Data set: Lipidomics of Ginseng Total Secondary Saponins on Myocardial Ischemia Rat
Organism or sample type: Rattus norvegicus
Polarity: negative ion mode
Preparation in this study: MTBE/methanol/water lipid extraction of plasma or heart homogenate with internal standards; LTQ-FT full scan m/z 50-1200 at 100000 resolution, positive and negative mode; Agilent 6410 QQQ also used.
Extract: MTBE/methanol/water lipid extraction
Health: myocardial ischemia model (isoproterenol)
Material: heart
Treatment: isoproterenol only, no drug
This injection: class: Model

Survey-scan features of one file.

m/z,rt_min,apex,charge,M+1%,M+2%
833.517,11.96,1.8e5,1,48,12
892.531,11.96,1.6e4,1,47,-
824.543,11.97,2.0e5,1,43,-
854.494,11.97,3.4e4,1,49,12
909.549,11.97,1.7e4,1,55,-
951.521,11.97,1.6e4,1,63,-
883.532,11.99,4.4e5,1,50,14
786.506,11.99,3.4e5,1,48,12
782.497,11.99,2.8e4,1,35,-
441.766,11.99,1.8e4,2,42,-
800.544,12.01,2.3e5,1,49,12
876.576,12.01,5.3e4,-,-,-
859.533,12.03,3.1e5,1,47,14
918.547,12.03,7.0e4,1,47,13
736.492,12.06,2.1e4,1,40,-
826.559,12.08,2.0e6,1,48,11
894.547,12.08,8.0e4,1,53,16
413.280,12.08,6.1e4,2,60,-
413.285,12.08,1.7e4,-,-,-
745.502,12.10,2.5e5,1,44,10
812.544,12.10,5.2e4,1,46,-
788.523,12.10,4.3e4,1,49,12
712.492,12.10,1.7e4,1,48,-
871.534,12.11,3.0e4,1,47,-
850.558,12.13,1.9e6,1,52,12
788.544,12.13,3.5e4,1,41,23
771.517,12.15,1.5e5,1,45,8
425.280,12.15,5.6e4,2,60,-
796.512,12.15,2.7e4,1,63,-
425.285,12.15,1.7e4,2,42,-
747.564,12.16,1.3e6,1,39,9
909.549,12.16,1.0e5,1,55,17
815.552,12.16,5.4e4,1,45,12
687.544,12.16,2.0e4,1,31,-
738.506,12.18,3.2e5,1,42,10
906.615,12.18,2.6e4,1,44,-
806.494,12.18,2.3e4,1,41,-
876.575,12.20,2.7e5,1,53,16
750.528,12.20,7.7e4,1,37,-
773.533,12.20,2.8e4,1,47,-
814.559,12.20,1.6e4,-,-,-
834.528,12.21,4.1e5,1,57,18
773.580,12.21,1.1e5,1,39,-
417.264,12.21,1.7e4,2,49,-
762.507,12.23,8.4e5,1,44,10
911.565,12.23,6.6e4,1,49,16
830.495,12.23,2.7e4,1,40,-
902.591,12.23,1.7e4,1,49,-
776.544,12.25,1.5e5,1,40,10
953.537,12.25,2.0e4,1,50,-
885.548,12.26,2.9e6,1,47,12
442.774,12.26,8.8e4,2,61,-
442.780,12.26,2.5e4,2,36,-
413.280,12.28,9.9e4,2,60,-
894.547,12.28,5.3e4,1,43,15
766.539,12.28,1.9e4,1,47,-
826.558,12.30,3.1e6,1,47,11
413.285,12.30,2.6e4,2,38,-
861.549,12.31,5.2e5,1,46,12
788.523,12.31,1.4e5,1,51,12
430.774,12.31,1.9e4,2,43,-
802.558,12.35,2.9e6,1,46,10
747.518,12.35,5.2e5,1,38,10
852.575,12.35,4.0e5,1,48,13
401.280,12.35,9.5e4,2,55,-
848.544,12.35,6.2e4,1,46,13
870.547,12.35,4.4e4,1,54,13
836.544,12.35,4.3e4,1,48,11
401.284,12.35,2.5e4,2,32,-
836.580,12.35,1.7e4,1,44,-
810.528,12.36,2.4e5,1,42,13
797.533,12.38,3.9e4,1,39,-
828.574,12.39,2.0e6,1,46,11
414.287,12.39,7.4e4,2,53,-
896.563,12.39,2.8e4,1,52,-
761.581,12.39,1.6e4,1,36,-
414.293,12.39,1.6e4,2,37,-
738.507,12.41,5.0e5,1,42,9
764.543,12.41,2.2e4,1,40,-
786.528,12.43,1.4e5,1,42,-
887.566,12.43,5.4e4,1,51,14
791.542,12.43,2.7e4,-,-,-
764.522,12.44,7.3e5,1,45,10
714.507,12.44,5.6e5,1,39,8
773.532,12.44,3.2e5,1,45,10
776.522,12.44,6.4e4,1,50,-
782.494,12.44,2.7e4,-,-,-
832.510,12.44,2.4e4,1,37,-
840.575,12.46,1.7e5,1,53,12
790.559,12.46,4.1e4,1,43,-
748.529,12.48,5.2e4,1,59,-
740.522,12.49,6.9e5,1,43,10
812.580,12.49,2.3e5,1,44,11
824.544,12.49,5.4e4,1,47,-
808.510,12.49,2.3e4,1,41,-
878.589,12.51,1.5e6,1,51,13
439.295,12.51,5.6e4,2,55,-
946.578,12.51,3.6e4,1,51,-
816.575,12.53,2.1e5,1,43,11
838.595,12.53,1.0e5,1,49,15
812.544,12.53,4.6e4,1,49,17
788.499,12.53,2.4e4,1,31,-
788.580,12.54,6.0e4,1,38,-
913.581,12.54,4.8e4,1,55,16
800.543,12.54,2.7e4,1,58,-
837.548,12.54,2.2e4,-,-,-
842.591,12.54,1.7e4,-,-,-
752.523,12.56,7.0e4,1,51,-
846.547,12.56,5.9e4,-,-,-
778.558,12.58,1.3e6,1,40,8
775.596,12.58,3.7e5,1,45,10
750.544,12.58,3.4e4,-,-,-
790.537,12.59,1.5e6,1,44,11
880.607,12.59,1.4e5,1,58,16
858.525,12.59,2.6e4,1,37,-
872.563,12.59,2.2e4,1,45,-
804.574,12.61,1.7e6,1,44,10
402.287,12.61,7.4e4,2,43,-
791.523,12.61,1.8e4,1,27,-
801.611,12.62,3.7e4,1,42,12
854.589,12.64,3.9e6,1,47,11
838.559,12.64,6.0e4,1,51,14
427.295,12.66,1.4e5,2,58,-
427.301,12.66,3.3e4,2,39,-
415.294,12.66,2.5e4,-,-,-
922.578,12.66,2.4e4,1,55,-
582.510,12.67,6.2e4,1,41,-
863.564,12.67,5.9e4,1,47,-
804.554,12.67,1.7e4,-,-,-
832.574,12.69,1.7e4,-,-,-
830.589,12.70,5.4e6,1,49,12
415.295,12.70,1.8e5,2,48,-
415.300,12.70,4.4e4,2,47,-
831.632,12.70,1.9e4,-,-,-
898.578,12.72,6.2e4,1,46,10
770.570,12.72,2.1e4,1,40,-
775.548,12.74,4.9e4,1,44,-
716.523,12.75,7.3e4,1,39,11
766.537,12.79,5.0e6,1,47,11
788.544,12.79,1.8e5,1,44,-
856.607,12.79,1.1e5,1,54,14
834.525,12.79,6.6e4,1,52,11
804.554,12.79,3.4e4,1,53,-
792.575,12.79,2.0e4,1,38,-
767.581,12.79,1.7e4,-,-,-
764.580,12.80,4.2e4,1,53,91
789.612,12.80,1.9e4,1,54,-
818.591,12.82,6.1e4,1,49,-
868.607,12.82,4.3e4,1,61,15
776.560,12.82,2.1e4,1,48,-
742.537,12.83,3.8e6,1,43,9
792.553,12.85,6.3e5,1,45,11
790.596,12.85,1.6e5,1,45,12
752.559,12.85,9.4e4,1,52,10
840.612,12.85,3.0e4,1,55,18
768.554,12.87,2.5e5,1,49,13
882.622,12.87,2.2e5,1,51,17
844.606,12.87,1.4e5,1,50,13
810.525,12.87,6.5e4,1,51,-
815.627,12.87,3.3e4,1,39,42
816.531,12.87,1.6e4,-,-,-
780.553,12.88,2.1e5,1,47,12
778.574,12.88,6.9e4,1,56,-
816.611,12.88,3.2e4,1,43,-
802.559,12.88,2.4e4,1,48,-
860.541,12.88,1.9e4,1,67,-
818.569,12.90,4.0e4,1,62,-
730.538,12.90,1.9e4,-,-,-
806.590,12.91,7.2e5,1,43,11
962.678,12.91,8.7e4,1,51,15
403.295,12.91,3.1e4,2,41,-
874.578,12.91,2.9e4,1,52,-
794.569,12.93,4.7e5,1,50,12
862.557,12.93,3.0e4,1,45,-
908.637,12.93,1.7e4,1,47,-
832.605,12.95,3.1e6,1,45,11
416.303,12.95,1.1e5,2,56,-
416.308,12.95,2.7e4,2,39,-
702.543,12.95,2.1e4,1,44,-
772.585,12.95,1.8e4,-,-,-
803.627,12.96,5.7e5,1,46,12
900.593,12.96,1.0e5,1,46,14
756.554,12.96,3.2e4,-,-,-
401.813,12.96,1.7e4,2,45,-
855.657,12.99,5.1e5,1,48,14
858.621,12.99,2.0e5,1,52,14
871.614,12.99,2.9e4,1,68,-
728.559,12.99,2.2e4,-,-,-
923.646,12.99,2.2e4,-,-,-
427.829,12.99,2.1e4,2,43,-
592.363,12.99,1.8e4,2,68,-
816.574,12.99,1.6e4,1,39,-
829.642,13.01,3.9e5,1,43,12
884.637,13.01,2.2e4,-,-,-
868.642,13.01,1.6e4,1,79,-
414.821,13.01,1.5e4,-,-,-
1185.734,13.03,4.2e5,1,70,29
610.540,13.03,1.6e5,1,40,-
718.538,13.03,6.7e4,1,46,-
1185.687,13.03,6.4e4,1,59,22
820.584,13.03,2.8e4,1,43,-
744.552,13.06,1.7e6,1,40,9
636.556,13.06,9.0e4,1,45,7
812.540,13.06,8.0e4,1,45,16
820.605,13.06,1.6e4,1,46,-
770.568,13.07,1.3e5,1,47,11
805.643,13.07,3.1e4,1,53,19
976.693,13.07,2.1e4,1,44,-
910.653,13.07,1.9e4,1,59,-
846.620,13.09,7.8e4,1,49,13
792.611,13.11,5.4e4,1,42,12
875.684,13.11,1.7e4,-,-,-
817.642,13.12,2.3e5,1,46,13
688.587,13.12,2.8e4,1,44,-
780.589,13.14,7.9e4,1,43,12
612.556,13.14,3.4e4,1,33,-
885.629,13.14,2.7e4,1,45,-
906.633,13.14,1.5e4,1,59,-
822.600,13.16,3.9e4,1,53,-
759.557,13.16,1.8e4,1,47,-
869.674,13.16,1.7e4,1,44,-
843.657,13.17,3.9e5,1,49,13
624.556,13.17,7.6e4,1,36,-
911.645,13.17,4.8e4,1,55,-
826.558,13.17,2.6e4,-,-,-
733.541,13.19,2.4e5,1,45,12
732.545,13.19,5.7e4,-,-,-
863.483,13.19,3.4e4,1,47,12
796.585,13.19,2.9e4,1,50,-
689.535,13.21,2.1e5,1,43,9
650.572,13.21,1.0e5,1,40,8
758.569,13.21,2.7e4,1,41,31
1016.725,13.22,7.6e4,1,59,22
834.622,13.22,6.3e4,1,49,14
657.510,13.22,2.4e4,1,38,-
676.587,13.22,2.3e4,1,46,-
1058.695,13.22,1.6e4,1,65,-
990.708,13.24,1.7e5,1,60,22
683.526,13.24,1.1e5,1,44,10
860.637,13.24,1.1e5,1,51,14
1188.753,13.24,4.1e4,-,-,-
936.668,13.24,2.0e4,1,49,-
665.535,13.25,3.1e4,1,50,-
682.530,13.25,3.0e4,-,-,-
730.574,13.25,1.8e4,1,53,-
709.542,13.27,1.0e5,1,44,10
708.546,13.27,2.5e4,1,24,-
874.664,13.27,1.7e4,1,52,-
428.842,13.27,1.6e4,-,-,-
857.672,13.29,1.7e6,1,49,13
831.657,13.29,1.2e6,1,46,12
899.645,13.29,2.0e5,1,51,13
925.661,13.29,1.6e5,1,58,18
428.837,13.29,7.2e4,2,52,-
415.829,13.29,5.2e4,2,45,-
912.669,13.29,2.2e4,1,66,-
848.648,13.29,1.9e4,-,-,-
993.649,13.29,1.9e4,-,-,-
886.652,13.30,2.8e4,1,69,-
844.605,13.30,1.8e4,1,43,-
883.689,13.32,2.3e4,1,58,-
746.570,13.32,1.8e4,1,48,-
951.233,13.32,1.6e4,1,72,-
638.572,13.34,2.4e5,1,44,9
848.615,13.34,3.4e4,1,40,-
592.567,13.34,2.0e4,-,-,-
772.585,13.35,4.1e4,1,44,13
854.671,13.35,2.5e4,1,49,-
822.600,13.35,2.1e4,1,53,-
644.598,13.35,1.9e4,1,51,-
690.603,13.37,3.5e5,1,44,12
707.593,13.37,3.5e4,1,48,10
680.574,13.37,2.1e4,-,-,-
828.656,13.37,2.0e4,1,48,-
664.587,13.39,2.2e5,1,43,9
1004.724,13.39,6.6e4,1,58,17
681.577,13.39,3.4e4,1,42,-
729.614,13.39,2.6e4,1,56,-
798.601,13.39,2.1e4,1,56,-
654.559,13.39,1.8e4,-,-,-
618.583,13.39,1.7e4,1,37,-
859.693,13.40,3.0e4,1,61,-
703.598,13.40,2.9e4,1,54,-
824.617,13.40,1.5e4,1,59,-
833.676,13.42,2.5e4,1,54,-
853.575,13.44,2.1e4,1,35,-
845.673,13.47,1.1e6,1,47,11
913.661,13.47,1.7e5,1,48,13
871.690,13.47,8.7e4,1,51,14
422.837,13.47,4.5e4,2,49,-
981.649,13.47,3.0e4,1,62,21
749.587,13.47,2.5e4,1,51,17
862.664,13.47,1.8e4,1,50,-
835.645,13.47,1.6e4,1,48,23
652.587,13.51,8.7e4,1,40,9
669.547,13.52,2.4e4,1,43,-
842.672,13.52,1.7e4,1,51,15
678.602,13.54,5.0e5,1,43,9
685.542,13.54,4.6e4,1,37,7
704.619,13.54,2.5e4,1,48,-
717.614,13.54,2.5e4,-,-,-
695.593,13.54,2.4e4,1,46,-
888.669,13.54,2.2e4,1,55,16
632.598,13.54,2.1e4,1,43,-
668.574,13.54,1.8e4,1,55,24
711.557,13.56,1.4e5,1,40,10
1018.741,13.56,1.3e5,1,63,20
710.561,13.56,3.5e4,1,15,-
1086.729,13.56,2.5e4,1,60,25
737.573,13.56,1.7e4,1,43,-
1189.767,13.59,2.3e4,1,71,25
885.706,13.63,4.1e4,1,59,15
914.684,13.63,2.6e4,1,51,19
859.689,13.65,2.2e6,1,50,12
927.677,13.65,2.8e5,1,52,13
429.845,13.65,6.2e4,2,66,-
995.666,13.65,4.2e4,1,59,14
723.502,13.65,3.8e4,1,43,-
876.681,13.65,2.5e4,1,50,13
849.662,13.65,2.3e4,1,48,30
943.652,13.65,2.3e4,1,46,-
429.851,13.65,1.8e4,2,46,-
646.614,13.66,2.5e4,-,-,-
850.632,13.66,2.1e4,1,48,15
666.603,13.68,2.7e5,1,43,9
705.615,13.68,2.7e4,1,59,-
620.599,13.68,1.6e4,1,39,-
692.619,13.70,9.1e5,1,45,9
731.630,13.70,6.0e4,1,52,12
856.688,13.70,5.5e4,1,53,14
760.607,13.70,2.8e4,1,45,11
800.617,13.70,2.3e4,1,43,-
718.635,13.70,2.1e4,1,48,-
709.609,13.71,4.2e4,1,40,9
682.590,13.73,3.4e4,1,68,30
740.492,13.77,3.5e4,-,-,-
713.473,13.79,6.2e4,1,38,-
861.710,13.79,1.7e4,1,63,16
779.599,13.80,1.7e4,1,63,15
873.706,13.82,1.4e5,1,53,16
941.694,13.82,3.3e4,1,53,16
715.470,13.84,1.9e4,1,34,-
680.619,13.86,2.7e5,1,44,9
706.635,13.86,7.2e4,1,48,12
719.630,13.86,2.5e4,1,48,12
697.610,13.86,2.4e4,1,53,-
748.607,13.86,2.2e4,1,62,11
670.591,13.86,1.9e4,1,46,32
826.559,13.88,4.9e4,1,44,23
1009.749,13.95,2.3e4,1,61,17
853.577,13.95,2.1e4,1,37,9
694.635,14.04,9.6e5,1,43,9
762.623,14.04,4.0e4,1,41,11
887.723,14.04,3.4e4,1,56,18
720.651,14.04,2.9e4,1,46,11
711.625,14.04,2.8e4,1,44,9
648.630,14.04,2.4e4,1,45,-
733.646,14.04,1.6e4,1,46,12
684.606,14.06,3.7e4,1,47,38
828.649,14.06,2.6e4,1,49,13
696.651,14.19,1.6e4,-,-,-
708.651,14.22,4.8e4,1,49,12
853.576,14.73,2.5e4,1,38,-
740.492,14.75,3.1e4,1,37,-
723.476,15.00,1.5e4,2,84,-
826.556,15.15,3.6e4,1,46,26
713.472,15.15,3.5e4,1,38,33
853.575,15.15,2.5e4,1,41,-
740.490,15.17,3.0e4,1,41,9
826.557,15.68,3.5e4,1,51,31
740.492,15.68,2.8e4,1,41,11
853.576,15.68,2.0e4,1,41,-
713.473,15.70,3.9e4,1,41,33
740.492,16.24,2.5e4,1,40,8
826.558,16.26,3.0e4,1,51,7
713.473,16.28,3.8e4,1,35,28
853.577,16.28,1.8e4,1,41,-
713.473,16.84,3.5e4,-,-,-
826.558,16.88,2.9e4,1,47,36
853.577,16.88,1.9e4,-,-,-
740.492,16.95,2.4e4,1,39,-
